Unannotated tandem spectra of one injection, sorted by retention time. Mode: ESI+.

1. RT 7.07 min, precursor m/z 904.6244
87.041, 917 / 145.085, 272 / 209.017, 245 / 323.022, 318 / 337.276, 309 / 459.208, 263 / 605.098, 291 / 630.400, 281 / 863.582, 690 / 904.628, 999

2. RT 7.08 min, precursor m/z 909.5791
87.043, 44 / 806.522, 43 / 820.256, 41 / 863.562, 50 / 863.589, 53 / 864.564, 64 / 865.587, 42 / 905.646, 78 / 906.618, 37 / 909.578, 999

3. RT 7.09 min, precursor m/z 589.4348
337.119, 51 / 393.356, 97 / 411.363, 601 / 412.366, 105 / 429.371, 35 / 435.323, 35 / 573.419, 71 / 587.298, 35 / 587.362, 34 / 589.431, 999

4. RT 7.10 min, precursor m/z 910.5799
142.951, 87 / 258.933, 92 / 290.093, 74 / 411.347, 76 / 412.373, 132 / 863.563, 158 / 864.582, 111 / 878.439, 84 / 907.632, 90 / 910.584, 999

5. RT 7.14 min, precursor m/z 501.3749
93.067, 28 / 134.090, 27 / 189.112, 26 / 203.124, 27 / 254.183, 26 / 315.179, 29 / 333.282, 29 / 498.278, 53 / 499.372, 130 / 501.376, 999

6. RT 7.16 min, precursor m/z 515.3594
77.040, 68 / 150.059, 51 / 160.111, 68 / 274.875, 68 / 316.295, 51 / 353.199, 49 / 360.872, 51 / 513.307, 59 / 513.367, 49 / 515.357, 999

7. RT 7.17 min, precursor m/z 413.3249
81.068, 29 / 83.088, 26 / 97.064, 31 / 149.058, 110 / 151.075, 25 / 159.118, 20 / 164.945, 24 / 169.103, 22 / 411.372, 40 / 413.325, 999

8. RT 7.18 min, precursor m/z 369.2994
135.079, 27 / 233.219, 29 / 248.919, 21 / 253.061, 38 / 301.165, 47 / 326.307, 29 / 329.229, 22 / 339.210, 23 / 367.141, 135 / 369.297, 999

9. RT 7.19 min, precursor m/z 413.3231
149.059, 115 / 177.122, 31 / 240.193, 31 / 268.005, 40 / 335.005, 33 / 395.367, 35 / 397.345, 33 / 411.272, 47 / 411.359, 34 / 413.325, 999

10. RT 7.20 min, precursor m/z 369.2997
83.084, 77 / 159.115, 66 / 195.065, 63 / 211.088, 83 / 257.292, 66 / 314.251, 66 / 324.280, 85 / 352.319, 63 / 367.137, 149 / 369.297, 999

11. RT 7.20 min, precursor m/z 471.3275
125.099, 45 / 234.039, 71 / 251.050, 140 / 307.106, 133 / 347.136, 52 / 363.172, 167 / 419.234, 55 / 469.313, 72 / 469.376, 54 / 471.329, 999

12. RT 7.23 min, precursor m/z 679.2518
337.104, 550 / 338.107, 116 / 340.075, 29 / 365.137, 999 / 366.142, 288 / 367.142, 34 / 514.392, 38 / 515.414, 29 / 677.310, 31 / 677.395, 70

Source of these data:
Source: Homo sapiens
Acquired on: maXis
Sample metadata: material: feces
Study: Danone fermentation study
Accession: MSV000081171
